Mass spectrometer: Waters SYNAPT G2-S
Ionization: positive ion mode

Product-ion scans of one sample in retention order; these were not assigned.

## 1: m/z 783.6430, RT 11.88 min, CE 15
118.0838 52
122.9877 33
145.1266 31
163.1487 37
281.2514 40
320.1176 45
355.2703 43
404.2755 37
454.3606 52
455.3563 48
471.3195 32
484.9483 45
486.1288 36
509.4587 35
524.4799 41
529.4176 32
529.4286 33
530.4225 53
530.9366 39
535.4758 45
541.4323 31
552.5100 92
555.4219 35
565.5687 36
591.5181 33
617.5389 31
683.6791 39
717.6445 33
719.3022 40
720.9330 32
726.5984 49
728.5992 33
747.5945 33
747.6169 32
750.3774 65
783.6418 999

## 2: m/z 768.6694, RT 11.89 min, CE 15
124.0900 62
165.0445 102
239.2407 92
393.3255 62
429.2849 62
450.4202 92
467.3668 486
467.3783 999
468.3820 80
482.3909 62
494.3817 65
495.4023 413
496.4103 330
497.4030 157
524.4674 99
548.1628 111
556.3523 68
568.0635 71
579.5286 481
580.5315 328
580.5510 160
581.5355 92
593.5591 79
594.5462 129
598.9017 80
599.5002 114
605.7378 99
619.9695 65
666.8348 71
676.5698 65
717.5704 83
722.0305 80
724.9696 71
727.5742 92
730.5911 74
768.6602 133

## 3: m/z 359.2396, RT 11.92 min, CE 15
122.8505 66
157.0760 64
209.0579 85
216.1125 58
244.7256 103
259.1128 48
268.2941 61
293.1360 74
296.0605 40
313.9224 48
319.0360 53
319.1341 40
324.3582 64
324.9745 74
326.9658 82
327.8550 61
327.9592 94
327.9651 39
327.9824 40
339.2664 53
341.0141 40
341.0247 42
342.8277 50
359.2405 999

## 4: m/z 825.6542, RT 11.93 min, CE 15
105.0688 36
124.9063 30
249.1460 57
299.2556 36
395.2644 57
399.1289 31
408.2223 30
424.7700 47
461.7397 31
523.4344 27
529.4240 36
538.4086 55
538.4510 45
541.3762 32
545.3959 28
552.5079 59
553.4510 30
553.8653 39
569.3759 40
569.4125 93
570.4152 32
579.0549 32
579.5212 33
585.4855 42
596.4149 44
633.9417 66
663.6403 45
675.4373 53
694.6046 48
733.5267 32
746.0941 33
757.6237 31
789.7200 31
790.8788 44
801.9264 43
825.6552 999

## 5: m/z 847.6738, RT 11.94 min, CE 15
123.0795 125
133.0396 84
137.1322 77
151.1521 148
153.0746 94
313.2769 148
327.2517 98
404.2849 94
445.1145 118
463.3391 81
480.3532 91
519.4102 87
521.4178 81
535.4714 340
547.4244 104
547.4362 169
547.4519 145
548.4267 145
552.4964 108
566.3901 81
569.4446 111
577.4469 121
577.5256 94
579.4603 77
589.4758 255
592.5724 77
593.4571 115
604.5274 232
605.5436 101
675.8105 209
732.2700 87
754.5211 125
812.6836 98
832.6769 114
845.6978 118
847.6733 999

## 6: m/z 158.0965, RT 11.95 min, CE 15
115.0533 646
130.0646 470
141.0706 441
142.0640 999
146.0990 558
156.0771 705
158.0939 823

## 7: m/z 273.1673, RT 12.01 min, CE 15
119.0748 74
123.0936 143
135.0936 64
136.0900 133
146.0718 124
146.0968 161
147.1059 69
159.0813 105
186.1007 115
192.1225 133
197.0645 83
200.1480 69
201.1018 92
201.1629 74
217.0914 143
217.1446 198
230.0570 165
230.1423 92
256.1977 92
273.1632 264
273.1686 999

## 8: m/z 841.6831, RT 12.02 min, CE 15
101.0639 60
161.1319 79
210.1148 58
217.1894 83
251.2399 62
263.1647 75
277.2066 69
279.1928 58
311.2578 69
467.3634 62
496.4713 65
523.4698 71
545.4477 114
545.4568 325
546.4567 264
547.4669 351
549.4811 73
551.5090 89
557.4067 108
558.7097 85
560.4239 67
561.4551 73
571.4700 175
572.4704 67
575.4995 60
585.9323 69
587.4720 150
589.4879 115
597.4883 243
613.4802 85
672.8233 69
705.7913 64
773.6252 60
783.6409 110
841.6812 999
841.6953 270

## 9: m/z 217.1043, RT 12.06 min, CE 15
107.0620 272
109.0783 250
120.0605 238
120.0793 568
135.0937 556
136.1150 170
137.0788 90
137.0842 514
150.0358 182
159.0676 238
160.1290 295
162.0708 340
162.0919 216
175.0982 182
177.0086 191
177.0490 238
186.1043 284
201.0964 182
202.0849 193
204.1438 261
217.1039 999

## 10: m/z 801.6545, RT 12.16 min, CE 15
265.1831 90
385.3098 57
405.2960 66
435.3472 50
474.3324 57
491.3352 71
500.1508 62
511.3276 52
516.3756 107
517.3748 57
517.3898 121
519.3934 59
533.4589 52
538.5021 57
541.3509 54
545.4112 52
545.4273 149
547.4702 62
549.4869 54
559.4343 62
559.4762 54
589.9398 59
591.3391 64
592.0568 88
613.4571 50
628.5335 139
630.5361 59
669.8376 73
672.0696 71
714.3411 52
714.4575 52
748.7412 52
785.7386 114
787.5536 73
799.6943 62
801.6566 999

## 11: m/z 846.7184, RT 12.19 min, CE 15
163.1480 137
277.2175 217
313.2802 195
326.2807 244
388.8654 156
393.2607 130
411.3912 214
424.9258 202
547.0063 137
547.4266 285
547.4404 441
547.4667 145
548.4320 228
549.4877 165
549.4963 136
551.5054 450
552.5086 156
577.5203 267
578.5289 156
589.4783 999
590.4832 297
602.5823 156
602.7206 149
603.5159 187
604.3867 172
630.5610 286
647.3848 149
678.8088 137
685.0063 137
727.9982 271
779.5813 130
802.6014 149
809.5880 137
829.6710 160
835.7781 126
846.7161 203

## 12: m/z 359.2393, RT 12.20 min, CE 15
109.0636 33
146.0822 37
179.0763 50
184.8899 31
194.1560 42
198.2274 56
231.1049 39
256.1626 41
259.1191 57
264.2640 65
272.1089 30
273.1803 43
277.1206 37
298.9156 67
300.1411 54
323.0995 35
325.9543 30
325.9852 37
326.9651 89
339.0492 28
341.0117 31
344.2361 41
346.1795 41
347.0070 30
359.2379 999

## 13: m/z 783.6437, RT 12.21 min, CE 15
136.1205 27
157.0837 28
207.0964 26
237.1466 28
266.9968 26
311.2565 34
337.2780 31
415.2863 37
419.2850 31
449.3620 30
461.3612 31
501.3545 57
501.3767 27
507.4332 40
509.4225 37
509.4542 54
510.4609 30
512.9176 41
523.4747 119
527.4124 45
530.4133 39
530.4236 44
537.4514 89
541.4155 50
544.4366 32
580.5287 32
590.5341 27
603.1831 50
604.2999 37
612.4073 32
623.6375 35
683.5849 35
713.7042 34
725.5941 36
731.3043 36
783.6478 999

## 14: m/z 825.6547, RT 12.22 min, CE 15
109.1013 59
208.2105 71
248.1332 57
313.2756 96
443.9425 149
454.4258 55
482.2041 48
488.9621 63
503.4140 48
506.5965 48
522.4083 65
523.4688 109
525.4117 103
538.4648 48
538.4944 69
541.1729 46
543.4301 57
544.4103 55
545.4152 78
545.5031 48
563.5007 57
565.4839 109
566.4866 61
578.7606 73
602.7267 55
645.9467 48
664.6385 52
735.5488 71
743.7827 67
757.6240 60
760.6490 84
783.6539 50
813.7854 57
820.5263 57
825.6478 999
825.6632 949

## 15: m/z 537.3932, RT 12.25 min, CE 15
109.1012 15
147.0671 18
193.8425 27
248.9898 13
255.0898 12
292.1150 15
311.1010 20
315.8307 31
338.8802 23
350.4035 12
363.9730 13
368.3396 15
373.4616 37
376.0421 12
385.4423 22
388.1805 19
402.0296 44
405.4164 15
423.9270 45
428.9702 12
450.2709 31
454.3283 12
457.3364 15
468.3800 11
490.4110 12
504.6828 11
520.6951 12
521.4462 12
521.7762 13
532.3312 22
535.3851 20
537.3947 999

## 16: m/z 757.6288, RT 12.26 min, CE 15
147.0639 63
149.0446 72
165.0461 129
221.0793 63
221.2093 43
225.0591 121
281.0517 334
283.0541 54
285.2349 39
295.1078 73
313.1875 39
341.0117 39
342.0146 63
364.1147 47
370.3506 71
375.2854 49
395.3948 65
405.2534 49
406.2024 52
423.4276 45
447.0346 49
475.0028 45
490.3790 37
495.4340 45
503.3704 37
509.4784 39
515.4102 43
534.8831 43
555.4937 65
607.5750 159
690.5707 52
705.2051 45
719.6171 65
735.4507 45
739.6730 43
757.6273 999

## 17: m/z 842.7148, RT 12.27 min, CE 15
131.0862 591
233.1861 182
277.2225 172
278.2177 204
292.1972 215
293.2111 166
313.2122 254
351.2236 182
351.2524 464
392.3250 160
545.4378 188
545.4615 999
547.4647 502
547.4792 232
549.4800 204
553.3907 193
571.4730 607
572.4756 381
573.4907 331
577.5128 199
579.5018 160
586.4546 215
587.4633 530
588.4548 245
589.4898 762
597.4886 282
601.5130 188
625.5110 232
650.2478 177
673.5152 166
682.1831 171
758.6451 226
774.6344 204
816.4033 298
842.7075 722
842.7212 600

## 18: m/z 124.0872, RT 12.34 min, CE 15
109.0529 106
124.0877 999

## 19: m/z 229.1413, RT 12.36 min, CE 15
106.0639 250
108.0435 211
133.0756 303
134.0945 290
143.0726 185
147.0790 211
147.0936 185
150.0813 211
158.1048 396
161.0915 409
165.8916 580
171.1129 211
172.0769 290
173.1049 198
174.1291 646
177.0873 303
184.0320 248
184.1131 409
201.9463 343
212.0671 356
212.1177 290
217.0609 290
229.1443 999

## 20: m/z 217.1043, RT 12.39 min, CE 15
103.0034 140
109.0228 140
110.0804 193
117.0717 224
131.0712 271
133.0124 206
137.0687 327
137.0928 140
139.0119 354
147.0695 514
147.1015 271
160.0995 224
170.1293 224
172.1141 206
176.0560 262
177.0749 215
177.1504 178
190.0578 289
214.9225 279
217.1050 999

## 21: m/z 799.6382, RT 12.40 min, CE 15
109.1031 25
137.0961 23
146.1911 19
201.1616 36
261.2222 31
355.0734 33
416.0404 25
423.4234 18
456.1290 23
489.3523 32
493.3872 63
498.2837 50
508.4677 23
515.3724 45
517.3738 40
521.9758 25
529.5137 28
546.6453 22
556.4451 26
559.4308 19
575.5020 19
575.6208 33
592.6174 25
605.5447 40
608.5895 19
627.5952 28
631.3784 19
635.5956 28
657.9287 39
716.7552 18
723.8698 22
742.6347 18
748.5977 25
754.5713 27
771.6649 39
799.6398 999

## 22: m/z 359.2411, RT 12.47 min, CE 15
211.9372 40
240.2701 38
262.1844 32
326.9589 51
326.9645 49
326.9794 36
327.7643 48
327.9661 40
344.1483 30
359.2393 999

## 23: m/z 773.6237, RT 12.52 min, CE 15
111.1174 16
134.0909 25
169.1252 16
221.0858 18
222.7466 23
261.1874 23
297.1047 18
299.3551 23
330.9611 20
387.8280 29
389.8487 16
415.9651 18
453.9887 25
460.3526 15
467.3723 20
482.1804 15
489.3607 25
489.4156 32
490.3538 36
500.2420 24
517.3625 25
517.3831 35
518.3473 20
544.9855 17
551.0190 19
560.7659 21
573.4894 15
580.5501 15
584.7190 25
609.3514 22
629.5901 18
645.5377 15
649.9321 15
681.0117 25
719.1600 22
773.6241 999

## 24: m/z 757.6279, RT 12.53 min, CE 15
109.1036 25
123.1188 23
186.0776 29
207.0301 35
221.0858 46
281.0463 19
281.0528 29
305.7255 36
324.9882 70
335.2222 25
341.0080 20
341.0200 32
343.0210 24
345.1979 29
356.0682 25
388.1247 36
428.6792 38
432.0914 25
444.3817 38
451.3426 19
458.1567 28
461.3356 22
481.4128 24
481.4321 22
495.4252 23
519.8857 32
529.4133 33
557.3594 21
588.5555 19
636.1526 21
674.8898 23
716.0703 28
716.6114 20
726.6799 25
743.4513 46
757.6281 999

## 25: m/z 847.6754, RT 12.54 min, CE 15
121.1031 35
133.1006 42
180.1468 32
189.1278 31
214.9342 40
265.2314 44
278.2870 33
283.2675 31
463.3381 35
519.4075 45
537.4840 34
545.4556 34
549.4443 57
550.4864 33
551.5741 34
552.5032 76
561.4109 44
573.4437 38
579.5304 39
589.4941 42
590.4516 33
590.4794 41
591.4644 32
591.4749 42
595.4838 31
603.5376 33
604.5263 45
604.5417 37
607.5747 38
623.5010 38
787.6868 31
800.7955 39
801.6517 31
830.6564 41
832.6096 43
847.6817 999

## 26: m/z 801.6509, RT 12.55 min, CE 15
165.0869 40
237.2182 43
256.2612 60
259.2432 49
264.2677 35
266.2538 46
267.8360 59
272.7635 49
288.1238 36
317.1671 70
365.1934 32
427.3545 60
487.3351 39
490.3564 34
505.4156 36
505.4287 43
515.3705 59
516.3740 39
517.4617 34
523.5600 63
535.4711 51
539.4906 42
553.5154 36
565.5092 36
573.9741 40
577.5156 39
601.5027 32
607.5121 32
633.8801 91
640.7528 42
692.5524 32
711.7462 37
754.9577 54
756.4430 66
786.2047 36
801.6616 999

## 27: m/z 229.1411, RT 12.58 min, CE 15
102.9610 330
104.0486 468
107.0751 220
122.0742 399
122.0806 220
126.8964 207
136.0885 262
146.0857 262
148.0867 372
149.0670 273
149.0857 231
168.0835 262
171.0798 207
175.1293 220
184.0904 207
189.1145 482
190.1180 509
192.0697 258
193.9953 317
200.1410 207
202.1033 193
213.1129 262
214.1370 234
214.1473 317
229.1436 999

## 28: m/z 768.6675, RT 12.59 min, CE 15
110.1057 441
135.1165 351
264.2680 255
281.2224 262
288.9158 179
297.8983 282
301.2688 158
314.3444 227
382.1507 207
445.3864 165
465.3932 276
467.3718 467
468.3709 212
468.3826 172
487.3862 197
495.3994 593
496.0996 310
511.3947 193
550.5104 186
551.0097 455
555.3255 172
578.5200 351
579.5242 277
580.5352 999
582.9105 172
599.4864 248
604.5206 165
611.2384 255
621.5444 448
622.5797 158
712.2587 193
713.4969 179
724.5586 262
726.5401 172
727.9333 193
740.3441 172

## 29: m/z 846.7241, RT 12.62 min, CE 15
149.1362 282
221.2485 388
235.1759 289
278.2178 289
339.2927 275
351.2558 409
380.4533 232
410.9022 225
417.3070 303
432.3137 282
491.4104 275
519.4037 536
545.4134 395
547.4366 999
548.4334 345
548.4831 296
549.4709 247
551.5011 423
553.4979 275
571.4626 260
574.4639 401
575.4921 317
589.4738 460
589.4874 759
590.3699 289
591.4914 261
616.5089 380
684.6289 296
689.5328 232
703.5330 275
705.2547 310
726.6302 232
751.5665 331
770.2224 240
788.0395 479
846.7165 795

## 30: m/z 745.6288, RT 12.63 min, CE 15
149.0938 78
165.0496 75
181.0407 75
191.1046 59
194.0214 65
250.2550 140
285.2174 72
287.1473 65
289.2559 111
348.2865 75
424.9354 134
461.1612 68
462.3586 75
467.3755 71
481.4308 65
487.3280 81
489.3405 117
489.3526 81
490.3632 88
490.4023 108
492.3792 78
495.4291 68
495.4388 87
496.4459 127
510.4586 75
553.3347 65
572.2039 85
574.3107 65
577.5261 65
583.3151 124
620.8040 114
705.4292 81
705.6053 78
705.9209 127
745.6177 999
745.6367 621

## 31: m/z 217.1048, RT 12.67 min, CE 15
107.0564 92
122.9921 84
133.0756 101
135.0679 63
136.0312 66
136.1749 118
137.8600 999
138.0448 168
138.0865 130
145.1018 59
150.0771 67
159.0951 83
160.0877 61
160.0944 107
162.0856 185
174.1042 92
177.0973 88
177.1132 71
187.1039 122
187.1245 143
199.0406 109
217.1067 76

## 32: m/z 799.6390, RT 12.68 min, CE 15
139.0738 21
154.0476 24
189.1639 21
195.0983 23
229.1618 18
234.8627 19
249.2661 19
274.1536 21
292.1538 26
410.7309 24
445.3857 32
467.2038 27
515.3676 65
517.3797 35
520.5093 23
521.4128 22
525.4216 22
538.4919 17
543.4073 39
545.4096 31
545.4626 40
566.5437 17
571.4606 25
580.5287 19
587.7389 24
593.0862 27
597.2518 55
635.6005 21
654.6589 19
673.4975 26
673.5718 19
690.8918 19
730.6066 18
736.1851 23
784.7551 18
799.6400 999

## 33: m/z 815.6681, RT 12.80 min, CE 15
148.1348 235
156.0963 89
157.0996 102
287.8038 70
313.2772 122
337.2762 76
449.3621 85
465.9745 72
480.4876 67
483.7988 89
492.4249 117
517.4225 84
517.4308 125
518.4380 128
519.0735 109
521.4637 93
531.4005 111
543.4412 117
545.4627 76
546.4562 76
559.4415 176
561.4575 145
575.5037 148
576.5084 109
630.5223 72
631.5706 85
639.3624 70
684.0388 107
699.3939 91
704.0631 89
736.9180 139
776.8320 111
805.4440 72
809.6697 107
815.6651 999
815.6802 762

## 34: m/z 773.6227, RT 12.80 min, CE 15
121.1001 33
175.0579 30
195.0947 42
195.1010 20
209.0314 33
223.1018 33
295.1029 21
304.2671 26
374.9380 25
377.1236 55
407.6841 20
414.8695 32
440.8052 25
452.4764 22
487.9540 33
489.3543 38
496.4142 25
516.3760 20
517.3784 27
517.3860 25
520.4142 21
531.4231 25
569.4818 24
579.1620 25
579.5345 55
591.2975 31
619.3876 27
640.4464 33
643.2964 25
727.4326 83
727.9329 20
728.4328 37
735.9155 25
755.2319 25
771.7632 28
773.6231 999

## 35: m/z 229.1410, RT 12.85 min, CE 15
106.0660 624
107.0688 375
127.9153 333
128.0635 370
130.1241 395
131.0636 416
132.9520 458
134.0697 312
134.0944 395
144.8615 437
146.0954 541
147.0814 791
148.0878 874
149.0709 375
149.0803 624
149.0896 333
156.1286 395
160.0669 312
163.1107 458
167.0734 479
172.0884 595
172.0970 458
172.1086 520
173.1104 479
174.0493 437
174.1275 666
178.0802 312
189.1038 479
194.7729 312
197.0373 354
203.0766 354
212.1217 375
213.0734 583
213.1257 749
215.0919 916
229.1393 999

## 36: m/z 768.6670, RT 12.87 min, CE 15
123.1204 114
124.1183 110
137.1297 114
371.3520 150
413.0591 123
435.2350 141
467.3723 999
468.3655 119
482.4239 114
485.3573 106
486.0995 106
488.3857 140
489.3618 176
495.4025 600
496.4100 418
497.4035 106
510.4339 167
510.4613 106
511.3273 141
517.4153 150
524.4370 128
545.4575 110
557.9373 158
579.5226 185
580.5467 185
615.0538 119
634.5429 114
697.3169 185
712.5239 172
714.4636 119
722.4837 189
722.9849 123
723.4822 141
727.4233 185
728.4047 123
753.5952 136

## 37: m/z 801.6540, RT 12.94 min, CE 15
123.1176 101
161.1359 37
216.9280 40
251.1573 47
267.2100 84
284.2968 59
293.0986 42
356.0749 77
417.3336 44
423.4260 44
426.3332 84
453.4314 39
505.4170 44
507.4333 57
511.4193 35
535.4765 70
545.4266 39
561.4413 47
573.4893 104
574.4470 50
592.8246 163
603.5372 37
605.5442 34
645.5768 40
657.5760 42
659.5933 42
685.4268 50
711.9299 67
729.5670 35
733.4948 50
734.3770 57
793.7844 35
799.6371 54
799.6627 44
801.6523 999

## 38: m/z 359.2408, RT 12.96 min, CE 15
119.0846 30
162.0917 46
180.0444 42
245.1113 46
274.0518 32
296.9200 65
302.1624 34
326.9730 225
327.9502 32
328.9365 32
328.9634 30
341.0142 30
359.2382 999

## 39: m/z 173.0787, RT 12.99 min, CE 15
115.0023 296
130.0630 629
132.0687 222
132.0802 481
133.0628 247
133.0792 197
133.0930 382
136.0609 210
136.0847 999
143.0739 321
144.0802 765
145.0732 260
145.0776 351
146.0943 185
158.0952 345
159.0647 282
159.0979 195
160.0751 222
160.1004 185

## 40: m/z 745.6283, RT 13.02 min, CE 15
107.0852 34
165.0489 41
224.1848 72
283.2636 96
291.2345 39
341.2982 55
355.0792 60
370.9406 41
406.3744 38
435.4511 98
465.3933 65
467.2050 36
467.4134 72
488.3754 33
489.3525 41
491.3620 68
495.4599 67
503.4041 36
505.4040 68
517.4223 49
518.4105 34
523.4802 91
549.0391 33
563.8261 36
595.8102 41
600.4969 55
646.6672 56
647.6171 65
684.0674 51
688.2963 36
689.6217 36
691.5977 48
699.6332 67
703.5521 39
726.5936 38
745.6299 999
